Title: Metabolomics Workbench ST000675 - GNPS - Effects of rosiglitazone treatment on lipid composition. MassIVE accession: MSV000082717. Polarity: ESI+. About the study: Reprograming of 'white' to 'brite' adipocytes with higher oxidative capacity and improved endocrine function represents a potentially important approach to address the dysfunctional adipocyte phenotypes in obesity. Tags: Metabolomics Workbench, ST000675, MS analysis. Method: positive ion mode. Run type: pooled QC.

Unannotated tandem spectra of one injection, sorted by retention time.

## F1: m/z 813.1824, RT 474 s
strong (>30%): 184.074 801.687 802.695 813.177
medium (5-30%): 640.603 641.607 764.591 765.601 783.633 794.693
weak (<5%): 185.081 600.603 631.617 640.620 764.637 765.578 765.632 804.174

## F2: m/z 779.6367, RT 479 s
strong (>30%): 719.514 779.636
medium (5-30%): 321.210 659.490 719.468 744.630
weak (<5%): 59.062 260.208 322.218 474.338 491.346 579.517 617.520 618.541 644.533 660.501 669.503 761.659 762.512 762.651

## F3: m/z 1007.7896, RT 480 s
strong (>30%): 413.266 617.511 1007.789
weak (<5%): 837.684 876.687 947.671

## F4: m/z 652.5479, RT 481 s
strong (>30%): 355.286 652.555
medium (5-30%): 379.283 407.327 435.347 547.464 575.501 634.604
weak (<5%): 59.067 239.231 353.269 519.451 617.564

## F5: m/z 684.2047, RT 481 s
strong (>30%): 429.091 684.206
medium (5-30%): 221.086 341.019 355.073
weak (<5%): 73.049 147.065 207.034 267.002 281.053 295.104 324.990 400.986 475.010 489.058

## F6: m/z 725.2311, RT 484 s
strong (>30%): 725.231
medium (5-30%): 59.064 643.521
weak (<5%): 327.229 335.127 427.331 427.825 716.096

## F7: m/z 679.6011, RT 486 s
strong (>30%): 679.594
medium (5-30%): 59.065 380.286 382.296 384.323
weak (<5%): 59.080 379.285 408.319 574.473 602.509 602.532

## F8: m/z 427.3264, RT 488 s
strong (>30%): 427.329
medium (5-30%): 162.947 418.317

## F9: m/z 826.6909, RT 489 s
strong (>30%): 184.073 815.703
medium (5-30%): 654.619 778.604
weak (<5%): 767.603 809.628

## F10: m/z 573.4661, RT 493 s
strong (>30%): 573.467
medium (5-30%): 59.070
weak (<5%): 59.062

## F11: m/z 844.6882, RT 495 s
strong (>30%): 844.682
medium (5-30%): 184.074 786.603 837.682
weak (<5%): 86.102 185.077 463.247 668.625 682.657 682.673 682.685 778.604 778.636 792.632 809.676 827.656 837.653

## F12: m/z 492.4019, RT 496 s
strong (>30%): 102.129 363.182 369.019 475.295 492.409
medium (5-30%): 101.115 251.045 383.028 411.093 419.236 425.122
weak (<5%): 87.062

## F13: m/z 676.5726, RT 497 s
strong (>30%): 290.202 308.219 616.167 616.194
medium (5-30%): 123.119 175.153 308.196 369.344 659.552

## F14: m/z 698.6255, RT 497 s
strong (>30%): 369.352 370.357
medium (5-30%): 88.113 203.172 369.374 371.377 495.455 513.244
weak (<5%): 367.337 371.361

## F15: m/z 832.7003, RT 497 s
strong (>30%): 832.704
medium (5-30%): 184.072 597.484 797.668
weak (<5%): 185.078 186.077 187.079 259.211 317.253 515.398 517.432 517.446 519.442 521.450 543.437 773.497 789.586

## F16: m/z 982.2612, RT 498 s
strong (>30%): 982.264
medium (5-30%): 267.004 281.052 341.018 355.069 371.100 429.085 445.123 519.145
weak (<5%): 297.081 299.072 355.087 445.100 503.123

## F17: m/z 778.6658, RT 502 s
strong (>30%): 479.377 743.622
medium (5-30%): 193.015 221.049 237.043 369.352 473.341 479.355 505.375 577.503 603.541 620.540 713.579 718.506 731.582 761.620 761.644 761.667
weak (<5%): 100.111 209.014 473.321 479.397 481.399 489.336 505.398 577.550 589.519 718.479

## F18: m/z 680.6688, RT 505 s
strong (>30%): 680.663
medium (5-30%): 59.064 381.301 383.319 409.331 435.343 463.380 495.262 519.441 547.474 607.395 663.455
weak (<5%): 135.113 264.275 407.324 439.201 491.413 512.250 551.323 575.502 575.531 603.542 604.602 604.620 645.536 645.572 662.652 663.580

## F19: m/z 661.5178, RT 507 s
strong (>30%): 661.520
weak (<5%): 564.357

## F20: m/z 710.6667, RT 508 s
strong (>30%): 88.114 605.603 710.675
medium (5-30%): 237.243 265.273 369.363 604.596 604.618 622.622 623.610 666.587 692.536
weak (<5%): 89.112 236.244

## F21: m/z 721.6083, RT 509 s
strong (>30%): 59.064 369.358 370.356 451.218 580.539 604.592 604.601 622.619 630.615
medium (5-30%): 74.094 184.074 233.220 236.239 321.210 323.238 369.341 433.355 606.549 661.515 686.568 704.341
weak (<5%): 264.275 321.195 335.219

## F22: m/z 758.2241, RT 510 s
strong (>30%): 758.223
medium (5-30%): 281.053 341.021 355.072 415.038 429.090 503.109
weak (<5%): 147.066 207.033 221.085 267.001 295.107 326.968 369.123 400.985 475.011

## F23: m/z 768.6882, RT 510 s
strong (>30%): 768.689
medium (5-30%): 88.114
weak (<5%): 184.075 512.339 579.533 579.547 627.532 627.565 640.477 644.461 644.486 666.481 680.509 686.563

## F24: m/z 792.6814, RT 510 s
strong (>30%): 493.392 792.671
medium (5-30%): 88.114 491.373 519.398 577.534 603.543
weak (<5%): 83.085 263.235 495.386 495.416 603.509 607.576 775.603 775.649

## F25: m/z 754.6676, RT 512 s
strong (>30%): 754.670
medium (5-30%): 672.605 692.591 694.464
weak (<5%): 74.097 296.306 369.361 467.387 565.521 692.563

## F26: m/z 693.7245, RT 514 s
strong (>30%): 630.620 648.641 658.593
medium (5-30%): 88.113 262.252 396.364 578.514 606.616 612.603 658.574 676.618
weak (<5%): 264.263 280.264 337.276 338.287 395.365

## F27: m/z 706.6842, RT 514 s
strong (>30%): 706.681
medium (5-30%): 59.063 407.316 409.332 411.351 433.328 517.434 601.527 630.628 671.569 689.575
weak (<5%): 121.102 261.213 333.268 333.290 339.298 369.358 385.348 435.353 461.362 489.386 519.443 545.449 547.476 573.493 601.509 646.632 671.585

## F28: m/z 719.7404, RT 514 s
strong (>30%): 575.443 719.736
medium (5-30%): 88.111 221.114 335.205 369.350 370.354 437.296 589.445 589.484 607.453 632.628
weak (<5%): 184.070 239.123 575.471 651.653

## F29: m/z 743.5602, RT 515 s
strong (>30%): 743.550
medium (5-30%): 537.407 551.410 577.430 591.447 599.448 613.460
weak (<5%): 169.053 191.067 209.086 375.205 507.379 537.373 551.388 551.427 559.385 559.417 573.412 577.406 602.533 628.527 658.589 658.610 683.539

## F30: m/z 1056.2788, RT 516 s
strong (>30%): 1056.279
medium (5-30%): 355.071 371.103 429.092 445.123
weak (<5%): 207.033 223.064 266.997 281.052 297.085 341.016 373.082 503.108 503.128 519.136

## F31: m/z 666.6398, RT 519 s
strong (>30%): 264.268 631.568 648.634 666.636
medium (5-30%): 252.272 339.296 367.329 369.345 618.622 630.624
weak (<5%): 278.225 339.279 630.585 630.662 648.683 648.766 649.634

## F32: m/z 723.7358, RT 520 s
strong (>30%): 369.353 370.356 723.736
medium (5-30%): 88.114 618.619 636.625 688.577
weak (<5%): 147.116 161.131 243.210 264.270 282.278 283.200 283.284 301.213 302.218 319.225 320.230 338.240 600.605 706.587

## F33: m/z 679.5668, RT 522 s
strong (>30%): 369.355 679.572
medium (5-30%): 259.244 293.215 311.222 579.486 644.570
weak (<5%): 59.066 111.116 121.098 133.098 149.127 175.140 205.189 233.220 243.209 287.274

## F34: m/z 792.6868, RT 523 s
strong (>30%): 792.681
medium (5-30%): 88.114 308.298
weak (<5%): 111.090 369.358 493.388 757.576

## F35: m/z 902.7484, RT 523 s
strong (>30%): 902.756
medium (5-30%): 293.210 549.496 575.507 577.516 605.452 605.476 629.475 629.500 631.514 867.718 885.708 899.830
weak (<5%): 59.063 88.112 102.127 184.066 239.234 275.199 339.289 551.502 575.470 585.449 603.450 605.494 605.519 758.602 884.732

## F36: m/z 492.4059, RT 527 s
strong (>30%): 102.128 307.110 475.301 492.407
medium (5-30%): 308.146 363.156 363.179 383.026 411.102 419.236 457.166 475.200
weak (<5%): 115.090

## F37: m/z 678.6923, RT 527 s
strong (>30%): 369.350 580.554 643.548 660.656
medium (5-30%): 59.064 367.333 661.488 661.566
weak (<5%): 243.224

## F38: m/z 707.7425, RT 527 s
strong (>30%): 88.113 620.639 644.629 707.752
medium (5-30%): 59.065 262.241 262.259 337.281 369.368 523.471 578.534 648.578
weak (<5%): 69.072

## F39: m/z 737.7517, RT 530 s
strong (>30%): 737.751
medium (5-30%): 88.114 632.635 650.639
weak (<5%): 252.268 264.271 282.285 368.379 432.280 579.534 602.619 614.618 702.572 720.586

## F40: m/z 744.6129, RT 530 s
strong (>30%): 521.457 744.614
medium (5-30%): 184.067 197.075 203.177 257.123 337.273 369.356 471.352 473.362 501.390 523.393 727.548 727.577 727.613
weak (<5%): 95.086 109.105 147.114 161.132 161.141 197.090 265.261 445.330 658.664

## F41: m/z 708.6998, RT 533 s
strong (>30%): 708.699
medium (5-30%): 59.064 409.333 411.349 435.347 575.504 603.536
weak (<5%): 239.234 245.227 263.238 264.266 265.253 407.316 437.361 439.366 463.384 491.416 495.448 519.441 521.456 547.473 614.636 632.636 650.640 663.459 673.600 691.601 706.441

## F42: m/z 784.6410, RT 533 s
strong (>30%): 784.640
medium (5-30%): 184.074 487.379 597.492 599.520 623.521 724.568 749.618 767.628
weak (<5%): 121.109 149.136 185.082 219.170 263.241 337.276 432.360 463.363 463.376 463.402 489.393 567.437 573.493 623.465 748.612 767.548

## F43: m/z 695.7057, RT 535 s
strong (>30%): 580.538 632.638
medium (5-30%): 264.270 650.646 660.603
weak (<5%): 88.114 282.280 579.543 614.621 695.716

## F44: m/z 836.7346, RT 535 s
strong (>30%): 523.475 545.458 801.697 836.731
medium (5-30%): 261.220 281.052 282.053 355.072 356.069 357.068 358.064 359.067 433.092 537.455 549.495 563.468 573.490 591.489 619.517 653.601 672.636 716.472 732.554 783.695
weak (<5%): 317.254 343.019 538.450 774.542

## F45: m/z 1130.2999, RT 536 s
strong (>30%): 1130.300
medium (5-30%): 355.072 371.102 429.090 445.121
weak (<5%): 223.067 267.001 281.052 297.083 341.020 415.038 503.111 519.125 519.146 593.158

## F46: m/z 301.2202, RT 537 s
strong (>30%): 180.976 245.061 301.221
medium (5-30%): 90.063 132.938 188.999 222.908
weak (<5%): 129.071

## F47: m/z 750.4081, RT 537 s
strong (>30%): 709.384
medium (5-30%): 693.337 750.411

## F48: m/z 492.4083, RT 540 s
strong (>30%): 102.128 363.177 492.406
medium (5-30%): 251.042 307.112 411.090 419.236 475.309
weak (<5%): 88.121 100.115

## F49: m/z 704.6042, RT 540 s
strong (>30%): 369.352 669.565
medium (5-30%): 161.135 201.158 215.176 243.206 367.335
weak (<5%): 109.107 147.118 173.129 193.191 233.221 261.258 287.292

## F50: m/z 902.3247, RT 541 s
strong (>30%): 88.110 575.501 605.474 853.742 885.727 902.337
medium (5-30%): 59.063 88.121 184.072 587.483 629.454 629.472 629.504 867.701

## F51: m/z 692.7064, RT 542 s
strong (>30%): 88.112 264.174 291.126 347.178 348.180 369.358 403.251 404.251 460.311 601.503 601.523 657.575 657.599 674.675 692.714
medium (5-30%): 59.065 121.100 234.198 403.221 440.387 470.411 577.526 675.654
